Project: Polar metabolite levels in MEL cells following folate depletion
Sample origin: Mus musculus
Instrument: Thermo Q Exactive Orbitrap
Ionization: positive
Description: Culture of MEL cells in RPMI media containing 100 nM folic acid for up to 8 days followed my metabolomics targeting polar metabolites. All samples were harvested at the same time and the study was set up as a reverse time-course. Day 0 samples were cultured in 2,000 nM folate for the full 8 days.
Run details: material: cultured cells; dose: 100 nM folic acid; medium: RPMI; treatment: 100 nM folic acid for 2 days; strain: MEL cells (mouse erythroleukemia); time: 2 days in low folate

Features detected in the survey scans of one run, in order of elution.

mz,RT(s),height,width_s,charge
158.118,131,1.4e5,66,-
288.180,131,1.4e5,6,-
478.301,131,1.3e5,6,-
288.126,131,1.3e5,6,-
326.197,131,1.3e5,7,-
680.479,131,1.2e5,185,-
281.095,131,1.2e5,4,-
405.270,131,1.1e5,4,-
308.185,131,1.0e5,6,-
453.343,131,9.6e4,9,-
268.211,131,9.5e4,4,-
296.149,131,8.7e4,6,-
311.232,131,8.6e4,4,-
380.255,131,8.0e5,10,1
288.157,131,2.7e5,4,-
446.259,131,1.8e5,4,1
315.264,131,9.5e4,12,-
514.258,131,6.1e4,6,-
218.084,132,7.1e5,4,-
198.149,132,4.3e5,4,-
261.217,132,4.0e5,3,-
231.170,132,3.7e5,7,-
402.233,132,3.7e5,4,-
214.180,132,3.2e5,317,-
245.222,132,3.2e5,7,-
293.153,132,2.7e5,3,-
202.086,132,2.7e5,9,-
263.139,132,2.6e5,4,-
490.258,132,2.5e5,4,-
253.128,132,2.0e5,4,-
275.142,132,1.9e5,4,-
260.185,132,1.8e5,9,-
248.185,132,1.8e5,6,-
282.172,132,1.8e5,3,-
279.076,132,1.7e5,5,-
167.107,132,1.6e5,6,-
274.165,132,1.6e5,6,-
262.165,132,1.5e5,4,-
362.254,132,1.5e5,6,-
304.211,132,1.4e5,7,-
348.238,132,1.4e5,7,-
494.266,132,1.3e5,7,-
476.242,132,1.2e5,3,-
276.180,132,1.2e5,4,-
265.154,132,1.1e5,4,-
303.227,132,1.1e5,4,-
320.206,132,1.1e5,6,-
324.201,132,1.1e5,6,-
419.228,132,1.0e5,6,-
362.183,132,1.0e5,4,-
310.202,132,1.0e5,7,-
440.204,132,9.6e4,4,-
342.238,132,9.5e4,4,-
316.175,132,9.5e4,4,-
340.259,132,8.9e4,6,-
464.285,132,8.1e4,3,-
276.145,132,8.1e4,4,-
254.175,132,8.0e4,3,-
361.244,132,3.7e5,4,-
442.220,132,3.2e5,4,-
488.242,132,2.7e5,3,-
261.131,132,2.2e5,4,-
316.186,132,1.9e5,4,-
400.173,132,1.8e5,4,-
308.206,132,1.3e5,9,-
472.275,132,1.2e5,6,-
290.196,132,1.2e5,12,-
374.171,132,1.2e5,6,-
128.107,133,5.3e5,22,-
194.085,133,4.1e5,63,-
191.091,133,2.4e5,10,-
822.633,133,1.7e5,7,-
358.207,133,1.6e5,4,-
133.086,133,1.5e5,7,-
174.112,133,1.4e5,15,-
793.554,133,1.2e5,15,-
334.222,133,1.2e5,6,-
392.228,133,1.2e5,3,-
184.133,133,1.1e5,15,-
279.137,133,1.0e5,7,-
328.223,133,9.2e4,12,-
306.191,133,8.8e4,6,-
349.216,133,8.7e4,3,-
360.201,133,8.7e4,6,-
344.243,133,8.5e4,4,-
260.149,133,8.2e4,4,-
177.112,135,2.7e5,16,-
254.160,135,2.4e5,12,-
226.128,135,1.8e5,9,-
728.556,135,1.7e5,20,-
245.149,135,1.7e5,7,-
776.641,135,1.6e5,33,-
771.570,135,1.5e5,16,-
842.660,135,1.4e5,9,-
650.439,135,1.2e5,10,-
389.239,135,9.7e4,4,-
462.190,135,8.3e4,4,-
369.351,136,1.8e5,20,-
717.525,136,1.4e5,9,-
290.207,136,1.4e5,12,-
646.612,136,1.2e5,7,-
450.226,136,1.2e5,9,-
798.538,138,1.4e5,23,-
756.588,138,1.4e5,6,-
731.575,138,1.1e5,6,-
770.508,138,1.0e5,13,-
902.574,138,9.5e4,9,-
308.091,138,9.0e4,6,-
232.154,138,7.6e4,6,-
394.189,138,6.1e4,4,-
748.522,139,1.5e5,6,-
706.572,139,9.3e4,6,-
211.180,139,9.3e4,15,-
97.991,139,8.6e4,10,-
288.113,139,8.2e4,10,-
459.415,139,6.2e4,6,-
285.290,139,6.1e4,4,-
705.582,141,1.0e5,7,-
691.545,141,1.0e5,9,-
443.233,141,9.0e4,7,-
82.732,141,7.4e4,7,-
276.180,141,7.2e4,4,-
183.168,141,7.0e4,9,-
258.170,141,6.0e4,4,-
824.554,142,9.0e4,7,-
256.156,142,7.6e4,6,-
483.200,142,7.0e4,10,-
539.523,142,6.3e4,4,-
227.175,144,2.1e5,28,-
295.238,144,1.1e5,16,-
125.082,144,8.3e4,7,-
173.128,144,7.7e4,6,-
279.137,144,7.7e4,7,-
308.134,144,7.0e4,6,-
528.258,144,6.1e4,10,-
301.118,145,2.8e5,19,-
761.618,145,1.1e5,20,-
838.556,145,9.3e4,12,-
261.217,145,6.4e4,9,-
342.227,145,6.3e4,9,-
336.105,145,6.0e4,4,-
215.978,147,4.3e5,12,-
252.144,147,2.7e5,43,-
167.081,147,1.2e5,13,-
257.153,147,1.1e5,9,-
143.040,147,8.7e4,7,-
717.524,147,7.4e4,7,-
160.076,148,4.9e5,12,-
182.092,148,1.9e5,13,-
183.092,148,1.5e5,13,-
281.222,148,1.4e5,19,-
799.669,148,1.3e5,36,-
233.005,148,1.0e5,7,-
155.107,148,9.4e4,10,-
344.315,148,6.6e4,4,-
445.312,148,6.1e4,4,-
293.222,148,5.9e4,13,-
261.036,148,1.4e5,10,-
794.565,149,1.1e5,22,-
250.051,149,1.1e5,11,-
156.138,149,1.0e5,13,-
263.139,149,9.9e4,19,-
245.149,149,8.8e4,7,-
300.216,149,7.6e4,12,-
251.981,149,7.4e4,10,-
296.258,149,6.5e4,4,-
172.097,151,2.8e5,16,-
170.096,151,1.5e5,51,-
743.539,151,9.6e4,7,-
222.052,151,8.5e4,6,-
198.112,151,8.3e4,6,-
333.334,152,7.7e5,43,1
198.052,152,6.4e5,12,-
339.264,152,2.5e5,231,1
254.115,152,2.2e5,10,-
318.300,152,1.4e5,32,-
246.206,152,1.2e5,12,-
129.102,152,7.2e4,7,-
680.511,152,6.9e4,6,-
170.117,152,6.8e4,12,-
400.244,152,6.1e4,9,-
199.087,154,1.5e5,15,-
346.310,154,1.3e5,34,-
112.095,154,1.0e5,22,-
837.617,154,9.5e4,9,-
173.128,154,9.4e4,6,-
169.076,155,3.9e5,13,-
204.069,155,3.5e5,32,-
138.091,155,1.7e5,13,-
751.545,155,1.2e5,19,-
818.604,155,9.4e4,13,-
731.605,155,9.3e4,16,-
339.180,155,8.6e4,13,-
157.170,155,8.3e4,23,-
290.269,155,7.9e4,35,-
204.087,155,7.9e4,6,-
139.050,155,7.6e4,10,-
753.560,155,7.3e4,6,-
297.242,155,6.0e4,4,-
186.058,157,4.4e5,31,-
